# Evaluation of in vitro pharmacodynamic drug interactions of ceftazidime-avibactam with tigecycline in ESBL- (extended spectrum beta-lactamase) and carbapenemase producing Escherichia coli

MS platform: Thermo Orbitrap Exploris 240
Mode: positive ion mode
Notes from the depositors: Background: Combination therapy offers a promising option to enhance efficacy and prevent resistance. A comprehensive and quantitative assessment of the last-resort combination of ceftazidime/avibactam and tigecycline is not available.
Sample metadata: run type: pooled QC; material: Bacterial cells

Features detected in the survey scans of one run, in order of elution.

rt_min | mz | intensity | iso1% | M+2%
12.47 | 339.179 | 5.5e5 | - | -
12.49 | 227.114 | 2.1e6 | 12 | -
12.49 | 278.663 | 1.8e6 | 26 | -
12.49 | 272.161 | 7.4e5 | - | -
12.49 | 556.320 | 7.3e5 | 29 | -
12.49 | 70.064 | 6.1e5 | - | -
12.50 | 432.172 | 5.3e5 | - | -
12.52 | 294.181 | 5.3e6 | 15 | -
12.52 | 273.169 | 2.3e6 | - | -
12.52 | 378.150 | 1.6e6 | 20 | -
12.52 | 246.171 | 1.0e6 | - | -
12.52 | 246.169 | 5.5e5 | - | -
12.53 | 175.119 | 2.1e6 | 8 | -
12.53 | 137.091 | 1.0e6 | - | -
12.55 | 191.066 | 1.5e6 | - | -
12.55 | 147.113 | 7.4e5 | - | -
12.55 | 491.354 | 7.0e5 | 22 | -
12.55 | 382.172 | 6.9e5 | - | -
12.57 | 228.170 | 3.5e6 | 11 | -
12.57 | 247.178 | 2.7e6 | - | -
12.57 | 72.079 | 1.3e6 | - | -
12.57 | 129.102 | 6.8e5 | - | -
12.57 | 61.546 | 5.5e5 | - | -
12.58 | 372.224 | 3.3e6 | 17 | -
12.58 | 517.772 | 2.2e6 | 48 | -
12.58 | 403.230 | 1.2e6 | 14 | -
12.58 | 348.140 | 9.9e5 | 10 | -
12.58 | 420.222 | 6.2e5 | - | -
12.60 | 217.082 | 4.7e6 | 8 | -
12.60 | 360.140 | 5.6e5 | - | -
12.60 | 431.188 | 5.4e5 | - | -
12.61 | 404.202 | 2.2e6 | 22 | -
12.61 | 562.277 | 1.3e6 | 57 | -
12.61 | 303.202 | 1.0e6 | 13 | -
12.64 | 373.172 | 7.2e5 | 23 | -
12.64 | 400.230 | 5.4e5 | 18 | -
12.64 | 102.055 | 5.4e5 | - | -
12.66 | 188.176 | 1.8e6 | - | -
12.66 | 299.100 | 1.6e6 | 10 | -
12.66 | 146.081 | 5.2e5 | - | -
12.67 | 415.211 | 5.6e5 | 41 | -
12.69 | 386.240 | 8.2e5 | 16 | -
12.69 | 456.724 | 6.8e5 | - | -
12.70 | 86.096 | 2.7e6 | - | -
12.70 | 395.204 | 1.5e6 | 19 | -
12.70 | 334.180 | 1.5e6 | 31 | -
12.70 | 157.108 | 1.1e6 | 14 | -
12.70 | 532.267 | 9.3e5 | 53 | -
12.70 | 314.171 | 6.7e5 | 18 | -
12.70 | 249.108 | 6.2e5 | 15 | -
12.72 | 402.187 | 5.0e6 | 19 | 2
12.72 | 188.176 | 4.1e6 | 10 | -
12.72 | 425.262 | 2.9e6 | 18 | -
12.72 | 245.113 | 1.1e6 | 13 | -
12.72 | 727.888 | 8.0e5 | 86 | -
12.72 | 519.259 | 5.7e5 | 61 | -
12.72 | 247.140 | 5.5e5 | - | -
12.72 | 325.139 | 5.1e5 | - | -
12.74 | 386.132 | 8.8e5 | 18 | -
12.74 | 483.243 | 8.7e5 | 45 | -
12.74 | 171.149 | 5.3e5 | - | -
12.75 | 150.058 | 2.2e6 | - | -
12.75 | 329.193 | 8.0e5 | - | -
12.75 | 347.229 | 7.6e5 | 19 | -
12.77 | 244.172 | 1.9e6 | 12 | 62
12.77 | 244.216 | 5.5e5 | - | -
12.78 | 70.064 | 1.7e6 | - | -
12.78 | 506.245 | 1.1e6 | 29 | -
12.78 | 61.042 | 5.9e5 | - | -
12.78 | 84.081 | 5.6e5 | - | -
12.80 | 226.155 | 4.8e6 | 13 | -
12.80 | 245.163 | 3.1e6 | 8 | 8
12.80 | 407.196 | 2.4e6 | 17 | 4
12.80 | 122.586 | 1.1e6 | - | -
12.80 | 487.323 | 7.0e5 | 26 | -
12.80 | 227.139 | 5.7e5 | 25 | -
12.80 | 385.196 | 5.2e5 | 37 | -
12.81 | 333.213 | 5.7e6 | - | -
12.81 | 219.134 | 9.8e5 | 9 | -
12.81 | 415.219 | 8.8e5 | 18 | -
12.81 | 303.112 | 8.4e5 | - | -
12.81 | 590.788 | 7.7e5 | 47 | -
12.83 | 421.186 | 2.3e6 | 12 | -
12.83 | 262.139 | 6.7e5 | - | -
12.83 | 271.103 | 6.0e5 | - | -
12.84 | 367.197 | 1.6e6 | 17 | -
12.84 | 267.109 | 1.3e6 | 12 | -
12.84 | 532.283 | 8.6e5 | 19 | -
12.86 | 393.180 | 6.0e5 | 15 | -
12.89 | 192.087 | 3.5e6 | - | -
12.89 | 86.096 | 2.5e6 | - | -
12.91 | 245.077 | 1.4e6 | 10 | -
12.91 | 258.145 | 6.8e5 | 9 | -
12.94 | 386.214 | 1.9e6 | 18 | -
12.94 | 374.215 | 1.3e6 | - | -
12.94 | 416.748 | 6.2e5 | - | -
12.95 | 310.187 | 4.1e6 | 15 | -
12.95 | 311.124 | 1.4e6 | 16 | -
12.95 | 227.114 | 1.3e6 | - | -
12.95 | 158.092 | 1.1e6 | - | -
12.95 | 278.153 | 7.1e5 | - | -
12.95 | 143.105 | 5.4e5 | - | -
12.97 | 285.203 | 1.5e6 | 15 | -
12.97 | 221.077 | 9.1e5 | - | -
12.98 | 364.135 | 7.1e5 | - | -
13.01 | 70.065 | 3.2e6 | 5 | -
13.01 | 157.108 | 2.1e6 | - | -
13.01 | 72.081 | 1.6e6 | 11 | -
13.01 | 355.250 | 1.1e6 | - | -
13.03 | 175.114 | 5.4e6 | - | -
13.03 | 523.342 | 5.4e6 | 19 | -
13.03 | 175.123 | 4.0e6 | - | -
13.03 | 697.453 | 2.0e6 | 26 | -
13.03 | 130.097 | 1.9e6 | 9 | -
13.03 | 175.126 | 1.3e6 | - | -
13.03 | 180.135 | 1.0e6 | - | -
13.03 | 175.109 | 8.9e5 | - | -
13.03 | 175.128 | 7.3e5 | - | -
13.03 | 529.362 | 6.1e5 | - | -
13.03 | 70.064 | 5.7e5 | - | -
13.04 | 175.124 | 3.6e6 | - | -
13.04 | 175.151 | 1.5e6 | - | -
13.04 | 176.125 | 1.2e6 | - | -
13.04 | 512.293 | 6.9e5 | 43 | -
13.04 | 112.087 | 5.9e5 | - | -
13.06 | 399.238 | 2.8e6 | 15 | -
13.06 | 175.127 | 1.4e6 | - | -
13.06 | 197.101 | 1.1e6 | - | -
13.06 | 175.130 | 5.4e5 | - | -
13.06 | 175.106 | 5.1e5 | - | -
13.11 | 285.084 | 1.4e6 | 12 | -
13.11 | 171.149 | 1.0e6 | - | -
13.12 | 416.225 | 8.7e5 | 17 | -
13.14 | 176.116 | 1.3e6 | - | -
13.14 | 401.214 | 1.0e6 | 15 | -
13.14 | 201.111 | 8.4e5 | - | -
13.15 | 132.102 | 5.7e6 | - | -
13.15 | 86.096 | 2.3e6 | - | -
13.15 | 150.058 | 2.0e6 | - | -
13.15 | 311.173 | 9.2e5 | - | -
13.15 | 429.245 | 6.7e5 | 18 | -
13.17 | 416.166 | 9.0e5 | 19 | -
13.17 | 479.724 | 8.9e5 | 42 | -
13.18 | 156.077 | 1.5e6 | 10 | -
13.18 | 192.086 | 6.5e5 | - | -
13.18 | 372.224 | 6.0e5 | 38 | -
13.18 | 84.079 | 5.6e5 | - | -
13.18 | 569.759 | 5.4e5 | 62 | -
13.20 | 303.112 | 2.2e6 | 12 | 5
13.20 | 72.081 | 1.7e6 | - | -
13.20 | 475.262 | 5.6e5 | - | -
13.21 | 120.065 | 1.5e6 | - | -
13.21 | 256.645 | 7.8e5 | 19 | -
13.21 | 373.232 | 6.0e5 | - | -
13.23 | 512.282 | 1.3e6 | - | -
13.23 | 569.777 | 1.0e6 | 45 | -
13.24 | 272.171 | 1.9e6 | - | -
13.24 | 358.208 | 1.6e6 | - | -
13.24 | 258.194 | 6.3e5 | - | -
13.24 | 240.170 | 6.0e5 | - | -
13.26 | 157.108 | 1.9e6 | - | -
13.26 | 147.108 | 1.6e6 | - | -
13.26 | 147.088 | 1.5e6 | - | -
13.26 | 213.098 | 1.4e6 | - | -
13.26 | 147.105 | 1.3e6 | - | -
13.26 | 286.151 | 8.3e5 | - | -
13.27 | 346.208 | 2.9e6 | 13 | -
13.27 | 477.270 | 6.2e5 | - | -
13.27 | 655.340 | 5.7e5 | - | -
13.29 | 136.106 | 1.8e6 | - | -
13.29 | 130.089 | 1.3e6 | - | -
13.29 | 101.107 | 1.2e6 | - | -
13.29 | 130.105 | 9.0e5 | - | -
13.29 | 317.193 | 7.3e5 | - | -
13.29 | 131.083 | 6.8e5 | - | -
13.29 | 169.095 | 5.6e5 | - | -
13.30 | 148.110 | 4.8e6 | 7 | -
13.30 | 373.208 | 6.1e5 | - | -
13.30 | 102.091 | 5.1e5 | - | -
13.32 | 147.137 | 1.5e6 | - | -
13.32 | 269.149 | 1.1e6 | 20 | -
13.32 | 228.417 | 7.0e5 | - | -
13.34 | 439.218 | 3.3e6 | 20 | -
13.34 | 371.232 | 1.6e6 | 20 | -
13.34 | 148.119 | 1.4e6 | - | -
13.34 | 147.136 | 1.2e6 | - | -
13.34 | 173.128 | 1.0e6 | - | -
13.34 | 467.224 | 6.2e5 | - | -
13.34 | 69.070 | 5.5e5 | - | -
13.35 | 542.293 | 1.3e6 | 34 | -
13.37 | 290.146 | 2.2e6 | 9 | -
13.37 | 277.139 | 2.2e6 | 12 | -
13.37 | 459.267 | 7.6e5 | - | -
13.40 | 225.127 | 5.3e6 | - | -
13.40 | 333.213 | 5.2e6 | 18 | -
13.40 | 375.223 | 4.5e6 | 16 | -
13.40 | 396.236 | 7.9e5 | 45 | -
13.41 | 490.250 | 3.1e6 | 22 | -
13.41 | 70.065 | 2.1e6 | - | -
13.41 | 331.208 | 1.6e6 | 16 | -
